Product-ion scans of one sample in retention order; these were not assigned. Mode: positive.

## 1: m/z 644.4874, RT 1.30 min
115.1141 3
159.1401 2
173.1507 4
182.1905 3
230.2451 1
274.2751 2
582.2782 29
584.2745 5
627.4676 11
644.4939 100

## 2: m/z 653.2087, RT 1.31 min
59.0643 8
146.9774 3
593.2878 3
653.2131 100

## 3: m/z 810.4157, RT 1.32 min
207.0992 4
263.1266 6
397.2017 100
532.2834 3
557.1539 3
616.1790 36
616.2006 4
750.3134 4
793.4958 4
793.5535 11

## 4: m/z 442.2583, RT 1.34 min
59.0602 7
119.0888 9
133.0651 7
199.1111 7
207.1038 13
263.1278 17
397.1982 100
407.3350 15
425.2981 15
442.2574 70

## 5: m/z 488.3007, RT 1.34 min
133.0657 47
135.0834 13
231.1025 28
249.1101 84
291.1619 11
309.1678 32
383.1920 11
415.2114 29
471.2774 16
488.3002 100

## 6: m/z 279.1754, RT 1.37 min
98.9764 69
149.0235 100
158.9967 42
159.0315 20
177.0079 13
177.0428 7
201.0466 35
205.0829 17
219.0171 7
219.0549 16

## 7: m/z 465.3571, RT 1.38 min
184.0793 4
223.1744 9
392.1082 4
402.3409 4
405.1674 100
405.2038 6
447.3664 6
448.1747 28
465.3504 25

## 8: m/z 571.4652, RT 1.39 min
59.0641 19
184.0753 52
465.2064 29
536.3964 6
536.4412 8
553.3576 20
553.4273 16
554.4055 12
554.4254 12
571.4657 100

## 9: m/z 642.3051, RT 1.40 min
104.1092 6
343.1951 8
448.3352 4
463.1860 2
479.1910 8
526.2438 3
526.2887 3
582.2615 7
582.2863 29
642.3033 100

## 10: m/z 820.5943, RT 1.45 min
133.0861 2
177.1101 1
309.1854 1
542.3241 15
635.3875 11
716.2941 1
803.3017 1
803.3204 2
803.5833 1
820.5913 100

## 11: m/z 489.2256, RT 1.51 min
59.0633 39
119.0808 4
120.0894 3
163.1536 5
489.2249 100

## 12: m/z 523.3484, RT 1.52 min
104.1070 3
184.0739 10
185.0749 5
186.0802 5
329.2458 1
463.1316 2
503.3333 2
505.3210 4
505.4062 2
523.3495 100

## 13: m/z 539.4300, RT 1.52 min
393.3670 9
407.3187 9
467.3856 9
485.4036 9
503.4078 22
503.4310 17
504.4102 34
521.4155 100
522.4212 21
539.4286 55

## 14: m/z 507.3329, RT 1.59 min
105.0738 2
116.9655 3
184.0791 6
195.0380 17
313.2737 1
459.2505 2
490.2407 30
490.2696 3
507.3360 100

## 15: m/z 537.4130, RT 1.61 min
405.3162 4
466.3824 3
478.2291 7
484.3780 13
496.3429 3
501.3974 4
502.3991 24
519.4000 14
520.3990 38
537.4118 100

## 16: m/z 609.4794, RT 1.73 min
104.1084 35
390.3327 29
478.3327 48
493.2383 45
496.3504 41
549.2642 95
556.4536 100
574.4539 80
591.4570 36
592.4710 36

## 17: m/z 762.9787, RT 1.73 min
104.1087 5
184.0780 1
478.3271 5
496.3459 11
515.3087 6
515.3273 5
518.2941 3
534.2956 8
762.9781 100

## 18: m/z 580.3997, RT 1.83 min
104.1075 2
184.0733 13
497.0892 2
504.3421 6
522.3546 100
539.1389 2
550.1571 1
580.4059 19

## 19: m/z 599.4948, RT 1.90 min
59.0635 9
195.0403 1
237.0856 2
319.1947 100
337.2063 25
582.2448 2
599.4950 60

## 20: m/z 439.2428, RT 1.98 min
133.0619 1
135.0812 2
207.1019 2
263.1266 2
305.1807 1
319.1948 100
320.1990 2
337.2060 24
379.2188 18
439.2474 21

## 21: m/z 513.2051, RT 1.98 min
185.0800 3
195.0378 6
232.9817 6
250.9924 6
319.1952 7
393.1819 4
432.3869 3
442.3742 2
457.1530 100
496.4185 4

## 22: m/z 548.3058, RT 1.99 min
104.1071 6
119.0873 15
184.0738 29
195.0358 8
263.1262 6
489.2262 6
489.2418 21
530.3721 5
531.2714 61
548.3127 100

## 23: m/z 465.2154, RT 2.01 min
119.0862 13
197.0727 9
220.1244 34
223.1592 7
225.0665 7
235.1485 100
237.1625 32
259.0153 10
331.1481 87
409.1056 16

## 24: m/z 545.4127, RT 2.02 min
104.1072 14
146.9813 8
340.2781 2
340.2938 8
485.2561 11
485.2715 4
486.2689 100
489.1611 3
527.4224 3
545.4174 51

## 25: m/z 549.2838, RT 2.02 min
59.0627 9
119.0873 3
184.0743 4
435.1617 2
437.1932 3
489.3141 2
490.2437 4
531.2734 2
532.2744 15
549.2866 100

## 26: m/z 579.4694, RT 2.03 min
59.0629 100
119.0876 34
195.0394 54
237.1608 19
385.1476 19
465.1902 79
521.3401 26
534.3502 37
561.4890 29
577.6029 17

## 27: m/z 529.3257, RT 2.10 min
89.0586 4
134.0878 5
327.2797 5
329.2156 12
330.2122 6
492.3348 6
492.3553 8
499.7997 13
512.1821 4
529.3282 100

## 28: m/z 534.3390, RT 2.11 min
104.1094 6
328.3107 5
335.1717 5
433.1513 59
474.2634 8
475.2649 35
478.2161 5
517.2659 17
517.3213 6
534.3371 100

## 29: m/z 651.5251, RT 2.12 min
59.0624 15
163.1139 4
195.0359 8
219.1759 7
511.3603 30
539.1982 6
595.2388 20
651.5256 100

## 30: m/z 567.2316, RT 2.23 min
58.8927 2
59.0634 10
507.1968 19
507.3477 5
531.4337 27
567.2372 100

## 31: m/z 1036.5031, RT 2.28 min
119.0856 3
263.1282 3
397.2004 7
411.1783 2
489.2098 3
506.3525 2
531.2726 100
547.2655 4
548.2997 44
1036.5071 29

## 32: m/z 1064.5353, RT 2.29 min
119.0830 1
263.1237 2
397.2039 2
525.3593 3
531.2755 24
534.2731 2
576.3294 100
1003.6210 3

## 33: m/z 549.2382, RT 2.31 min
119.0860 26
120.0891 9
133.0649 5
263.1289 6
264.1319 5
397.2029 4
398.2042 8
489.2241 4
531.2747 7
532.2764 100

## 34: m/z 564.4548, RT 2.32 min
397.3094 15
415.3198 17
433.3309 9
493.3952 12
505.2440 12
511.4130 22
529.4230 100
547.2909 8
547.3432 9
547.4362 97

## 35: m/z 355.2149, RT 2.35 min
98.9775 3
225.1164 3
295.1938 100
296.2041 2
313.2057 48
331.2180 3
355.2108 7

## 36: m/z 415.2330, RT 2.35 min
119.0855 6
135.0818 2
295.1925 100
296.1962 2
312.2120 1
313.2053 50
331.2193 6
355.2182 29
373.2248 7

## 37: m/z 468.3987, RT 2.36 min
97.1042 3
109.1015 2
283.1734 7
295.1891 3
391.3583 13
405.3749 48
415.3580 100
433.3696 73
451.3539 14
451.3805 19

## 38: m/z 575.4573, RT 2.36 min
279.2397 9
323.2732 7
389.3434 9
411.1768 15
453.1779 25
454.1791 7
473.1872 7
543.4037 7
557.4475 32
575.4651 100

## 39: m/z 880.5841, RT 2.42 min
119.0876 13
333.3004 7
350.3199 15
397.2001 12
411.1789 13
531.2730 100
548.2883 9
548.3060 13
818.5945 6
820.5803 14

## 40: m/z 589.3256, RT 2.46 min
59.0632 11
531.2722 1
589.3230 100

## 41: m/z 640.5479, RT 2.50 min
279.2343 12
341.1788 7
524.3795 5
525.3715 21
543.3426 38
577.4744 22
580.2891 15
595.4916 6
623.2897 9
640.5499 100

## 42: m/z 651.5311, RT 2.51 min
59.0644 10
184.0745 74
185.0799 13
195.0324 7
373.1796 2
634.3758 5
651.5319 100

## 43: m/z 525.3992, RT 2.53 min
86.0980 4
104.1081 22
105.1108 5
124.9996 5
184.0735 100
185.0765 25
342.3084 5
448.2886 3
507.3627 47
523.6895 4

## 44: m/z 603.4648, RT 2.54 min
195.0381 1
321.2090 100
322.2576 1
339.2184 29
487.2759 1
603.4652 99

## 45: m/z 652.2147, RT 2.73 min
184.0774 11
339.2169 3
579.2186 12
600.3080 17
635.2484 9
635.2849 100

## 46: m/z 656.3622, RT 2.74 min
394.0883 1
526.1803 4
527.1846 7
581.2392 1
582.2437 11
583.2472 34
638.3059 7
639.3090 100

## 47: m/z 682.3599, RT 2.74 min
525.1760 2
581.2429 10
637.3030 19
682.3617 100

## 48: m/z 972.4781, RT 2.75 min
525.1787 2
581.2418 15
637.3033 100
638.3099 1
654.3287 25
972.4768 22

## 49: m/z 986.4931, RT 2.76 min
581.2464 19
637.3050 100
654.3298 14
659.2966 6
660.2820 3
660.3098 7
676.2734 4
682.3606 77
683.3458 2
986.4944 32

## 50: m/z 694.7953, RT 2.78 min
59.0618 20
579.5323 74
581.2324 42
634.4468 57
637.2701 19
637.3013 100
656.2646 22
665.2751 32
686.2895 76
694.7953 52

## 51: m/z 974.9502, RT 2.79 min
581.2431 19
582.2537 6
637.3029 100
638.3093 26
639.3056 14
640.3181 10
654.3339 10
656.3396 4
659.2846 69
974.9592 59

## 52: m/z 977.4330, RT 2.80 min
637.2883 4
637.3166 3
638.3021 5
639.3249 8
659.2444 1
659.2850 100
695.3535 15
696.3624 15
696.3859 2
977.4390 80

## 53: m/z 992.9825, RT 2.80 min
336.3230 8
356.3376 5
524.3901 5
581.2472 16
637.3002 100
637.3313 12
654.3302 13
695.3344 25
695.3619 75
992.9915 12

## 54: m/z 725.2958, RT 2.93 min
116.9671 6
119.0833 1
134.9807 1
195.0356 100
553.2611 1
725.2999 38

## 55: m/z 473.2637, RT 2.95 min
59.0632 19
116.9693 2
134.9727 2
182.1017 1
195.0379 14
279.0959 15
293.2329 1
438.4060 1
473.2612 100

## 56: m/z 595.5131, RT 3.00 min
279.2274 4
297.2469 4
392.3619 6
401.1886 4
524.4553 7
542.4651 20
559.4635 3
560.4734 100
577.4769 10
578.4857 64

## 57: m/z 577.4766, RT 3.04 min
119.0860 20
120.0893 7
263.1276 6
264.1275 6
397.2029 5
398.2060 10
412.1894 6
531.2789 5
532.2776 100
577.4714 11

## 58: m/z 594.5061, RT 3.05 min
279.2267 4
405.3663 4
407.3362 4
523.4302 4
523.4567 9
541.4561 19
559.4678 100
576.4755 4
577.4776 49
594.5060 18

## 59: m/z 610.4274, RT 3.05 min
151.0758 30
175.0759 2
355.0655 2
417.3712 84
441.3714 6
482.3703 11
557.3795 20
575.4526 3
593.4050 6
610.4260 100

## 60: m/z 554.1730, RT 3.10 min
207.0325 7
223.0644 24
266.9997 16
281.0527 20
355.0702 67
371.1008 100
419.1807 10
420.1941 15
519.1375 8
537.1467 8

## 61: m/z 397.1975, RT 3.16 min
91.0556 20
119.0833 100
149.0236 78
216.9516 31
256.9677 79
263.1237 46
277.0188 36
337.1000 52
379.2979 28

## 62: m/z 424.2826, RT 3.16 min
59.0525 7
89.0567 4
149.0208 8
177.1095 9
237.1472 22
239.1528 20
389.3345 11
407.3397 61
424.2838 100

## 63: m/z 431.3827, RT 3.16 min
116.9650 11
195.0359 45
198.1815 6
209.1570 8
209.1748 12
228.1945 38
237.0827 61
244.1892 26
244.2604 11
431.3834 100

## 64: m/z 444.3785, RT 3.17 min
59.0627 98
59.0867 1
315.1764 4
381.3759 5
409.3666 2
427.3130 12
444.3784 100

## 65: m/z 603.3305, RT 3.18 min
59.0623 3
59.0704 4
228.9992 3
408.3022 16
561.3762 5
567.3676 5
603.3297 100

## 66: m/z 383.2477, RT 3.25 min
81.0708 2
107.0518 1
107.0821 1
117.0760 1
323.2242 100
341.2359 39
342.2368 1
359.2530 2

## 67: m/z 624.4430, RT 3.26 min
141.0168 3
165.0910 41
221.0811 1
295.1074 2
341.1163 2
431.3860 100
431.4160 3
589.5297 2
607.4227 15
624.4388 60

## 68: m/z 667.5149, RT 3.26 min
309.2090 17
323.2249 41
327.2179 7
341.2375 19
359.2680 2
383.2382 3
383.2574 5
607.4957 44
625.5002 8
667.5153 100

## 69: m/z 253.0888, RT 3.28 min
59.0628 41
88.9374 1
116.9685 53
134.9783 5
152.9900 2
195.0355 100
253.0892 16

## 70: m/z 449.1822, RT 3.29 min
117.0089 8
147.0160 11
179.0408 7
195.0360 9
243.0176 41
255.0064 6
367.2860 21
407.2619 5
417.1688 8
449.1868 100

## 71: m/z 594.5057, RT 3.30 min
279.2356 7
321.2723 5
391.3556 6
405.3694 8
463.3801 6
513.4651 6
541.4581 22
559.4678 92
577.4845 100
594.5060 16

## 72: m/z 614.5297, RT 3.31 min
245.2252 19
263.2360 23
281.2449 69
299.2584 41
317.2678 72
329.2482 11
561.4944 32
579.4918 100
597.5058 73
614.5280 14

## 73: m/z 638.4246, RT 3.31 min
59.0629 19
312.0235 1
517.2608 4
518.2559 10
577.2837 1
578.2665 1
578.2911 1
582.2615 2
621.2938 4
638.4266 100

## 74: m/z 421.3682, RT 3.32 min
57.0749 3
140.0032 3
169.0251 2
186.0850 5
259.1540 1
309.2063 6
326.0427 7
330.1512 5
386.3484 2
421.3690 100

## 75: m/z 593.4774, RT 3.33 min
195.0372 14
279.2338 9
280.2372 12
339.2532 10
363.1740 11
558.4655 8
575.4597 11
575.5041 11
576.4619 14
593.4719 100

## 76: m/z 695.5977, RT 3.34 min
59.0616 10
217.0128 6
217.0232 7
351.3085 100
411.0376 38
635.2466 1
635.3871 6
635.4603 16
635.5027 4
695.5939 29

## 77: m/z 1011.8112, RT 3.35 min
309.2085 6
327.2239 2
383.2519 2
667.5143 100
667.6327 2
685.5266 6
727.5317 11
951.7404 1
951.7931 13
1011.8088 59

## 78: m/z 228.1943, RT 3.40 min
67.0562 50
83.0869 22
93.0713 25
95.0864 75
109.1046 45
133.1008 32
175.1476 100
193.1593 79
210.1846 24
211.1689 32

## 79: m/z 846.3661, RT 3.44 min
133.0671 4
279.1243 12
397.2115 5
472.2701 6
551.2310 37
561.2023 6
695.2717 3
829.3412 100
829.3951 4
846.3702 60

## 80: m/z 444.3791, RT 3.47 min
59.0630 80
310.2193 5
323.2260 10
324.2297 24
342.2404 13
384.1866 5
384.2507 8
399.2506 5
427.3115 7
444.3777 100

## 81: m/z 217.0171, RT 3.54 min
98.9744 3
98.9807 4
111.0425 6
155.0670 5
155.0806 2
173.0916 14
217.0174 100

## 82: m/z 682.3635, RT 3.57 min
581.2614 5
637.3091 33
637.3430 43
682.3568 100

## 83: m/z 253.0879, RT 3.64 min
59.0632 42
88.9373 3
114.9528 3
116.9684 65
134.9787 6
152.9897 3
195.0360 100
236.1714 2
253.0890 13

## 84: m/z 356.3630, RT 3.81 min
59.0625 100
73.0471 2
253.1427 9
339.3231 25

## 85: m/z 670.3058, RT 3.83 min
329.0929 1
409.0527 1
541.1361 2
541.1558 2
541.1766 5
597.2028 5
597.2295 19
653.2816 100
653.3654 4
670.3096 17

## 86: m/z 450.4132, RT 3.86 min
59.0632 5
89.0611 6
133.0897 4
151.0976 15
195.0356 6
347.3139 100
415.3597 6
433.2084 27
433.3869 29
450.4089 33

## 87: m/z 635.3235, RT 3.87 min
163.1110 4
215.1403 2
219.1760 3
237.0793 2
241.1960 2
271.2066 2
361.0997 6
523.2012 23
579.2652 20
635.3223 100

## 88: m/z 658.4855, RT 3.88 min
133.0656 2
133.0849 1
177.0909 17
459.2631 4
598.4196 12
641.3931 1
658.4924 100

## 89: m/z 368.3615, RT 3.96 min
59.0628 100
149.0217 43
195.0342 22
217.1509 11
310.2947 14
333.2052 21
333.2843 21
351.2021 22
351.2197 24
351.2328 56

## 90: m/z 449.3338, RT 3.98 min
59.0625 93
195.0342 8
389.2422 9
431.8853 3
449.3381 100

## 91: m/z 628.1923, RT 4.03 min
223.0633 26
266.9988 13
281.0526 17
341.0162 12
355.0692 90
371.1003 100
429.0908 16
445.1190 24
593.1535 10
628.1929 63

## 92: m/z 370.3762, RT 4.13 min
59.0630 100
119.0899 18
227.1274 15
312.3166 19
325.2872 19
325.3276 45
335.2737 39
353.2701 13
353.2844 21
353.3425 72

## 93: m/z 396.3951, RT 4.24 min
59.0641 95
71.0873 9
101.0622 15
113.1333 8
149.0247 100
249.0788 7
261.1492 7
336.3219 15
379.2120 38
396.3899 81

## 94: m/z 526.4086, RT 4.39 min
89.0621 2
133.0657 7
133.0858 2
177.0907 51
327.1918 23
509.3765 1
509.4030 2
526.4142 100

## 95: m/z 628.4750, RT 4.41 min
177.0907 27
223.0642 4
267.0010 3
281.0497 4
355.0711 13
371.0995 10
415.2374 13
445.1312 3
611.4246 10
628.4786 100

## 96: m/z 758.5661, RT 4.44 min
184.0716 20
221.0902 1
281.0530 2
341.0057 1
355.0847 1
411.2676 1
503.1122 2
675.2033 1
716.3870 1
758.5658 100

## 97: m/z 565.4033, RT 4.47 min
145.1008 3
195.0358 12
283.2054 6
295.2083 5
329.0083 8
361.2524 5
371.0531 26
371.0763 4
427.2983 9
565.3997 100

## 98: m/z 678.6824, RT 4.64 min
184.0773 4
322.3203 13
338.3440 14
339.3447 65
340.3464 64
341.0894 17
341.1056 6
341.3507 22
341.3741 6
678.6813 100

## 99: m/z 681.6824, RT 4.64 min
59.0633 2
344.3496 100
344.4069 1
621.3013 4
621.3231 5
664.4406 2
664.4645 5
681.6783 34

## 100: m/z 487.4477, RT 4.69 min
59.0641 40
171.1216 9
195.0379 12
324.8998 8
349.2509 5
427.2323 12
427.2511 37
445.0182 6
469.4175 6
487.4453 100

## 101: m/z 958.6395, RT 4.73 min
215.1432 1
335.1745 3
338.3373 3
453.1231 2
509.1844 9
565.2480 11
621.3084 100
958.6442 51

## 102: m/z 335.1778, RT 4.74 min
57.0752 12
159.0784 4
193.0361 5
223.0456 8
243.1755 16
266.1153 11
271.2112 77
277.0237 6
283.1455 35
335.1825 100

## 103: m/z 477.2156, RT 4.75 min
215.1441 8
223.0519 11
243.1748 3
271.2059 13
279.1146 19
305.0325 11
335.1764 41
361.0970 28
417.1577 100
477.2199 4

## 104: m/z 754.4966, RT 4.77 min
184.0738 8
417.1398 6
621.2845 8
621.3004 11
622.3087 13
643.2841 22
694.3681 22
737.2153 9
737.2579 100
737.5043 11

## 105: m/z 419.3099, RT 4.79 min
57.0717 7
71.0891 28
85.1033 17
127.1494 25
149.0233 83
167.0356 6
275.1656 20
293.1759 21
337.1869 6
419.3147 100

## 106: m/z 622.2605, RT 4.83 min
223.0528 18
279.1151 14
280.1193 10
336.1807 15
453.1236 13
454.1260 26
509.1854 37
510.1895 100
565.2463 14
566.2513 72

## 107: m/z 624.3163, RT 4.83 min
224.0553 3
281.1225 2
336.1822 3
456.1321 4
510.1870 4
511.1936 11
512.1938 14
567.2549 7
568.2532 12
624.3179 100

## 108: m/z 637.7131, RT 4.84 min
215.1464 2
223.0539 5
271.2072 4
279.1151 6
335.1780 5
397.0650 3
453.1222 10
509.1852 32
565.2489 22
621.3080 100

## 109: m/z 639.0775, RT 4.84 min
223.0524 8
279.1154 8
335.1776 8
453.1235 12
509.1855 36
510.1891 32
565.2469 19
566.2513 28
621.3083 49
622.3119 100

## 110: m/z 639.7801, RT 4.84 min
223.0528 7
279.1156 6
336.1816 7
453.1237 8
454.1276 13
509.1861 18
510.1896 47
565.2484 6
566.2519 40
622.3122 100

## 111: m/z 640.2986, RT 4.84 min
336.1813 3
454.1246 5
455.1287 5
509.1842 3
510.1893 15
511.1925 23
566.2507 7
567.2545 22
622.3141 13
623.3154 100

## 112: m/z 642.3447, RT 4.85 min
456.1314 3
511.1904 8
512.1935 11
513.1936 10
568.2549 4
569.2574 10
623.3153 3
624.3160 13
625.3195 100
642.3472 15

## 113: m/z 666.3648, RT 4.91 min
223.0523 1
271.2059 1
279.1147 1
335.1776 2
433.1539 2
453.1226 2
509.1835 10
565.2470 8
621.3102 95
666.3679 100

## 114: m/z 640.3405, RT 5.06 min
336.1822 2
455.1216 3
509.1979 3
510.1907 7
511.1906 10
566.2535 4
567.2567 12
622.2965 5
623.3161 100
640.3437 13

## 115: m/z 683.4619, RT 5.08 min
59.0612 5
195.0342 2
623.2998 4
683.4564 100

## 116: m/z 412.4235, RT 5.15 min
59.0633 100
100.1140 10
137.1385 12
218.0271 11
232.9806 19
367.2669 14
395.2630 51
395.3554 10
395.3976 24
412.4277 82

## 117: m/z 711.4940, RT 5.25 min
59.0663 5
514.4496 37
638.4271 5
638.4485 5
638.4699 5
711.5032 100

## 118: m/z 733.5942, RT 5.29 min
184.0728 40
465.3669 1
675.5419 100
698.5726 2
716.5861 1
733.5926 32

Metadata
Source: Homo sapiens
Sample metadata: time: 3 months; method: positive mode; clinical group: no significant arthralgia, stayed on therapy; treatment: aromatase inhibitor therapy; material: serum
Study: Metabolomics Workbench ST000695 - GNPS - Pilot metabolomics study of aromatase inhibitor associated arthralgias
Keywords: Metabolomics Workbench, ST000695, MS analysis
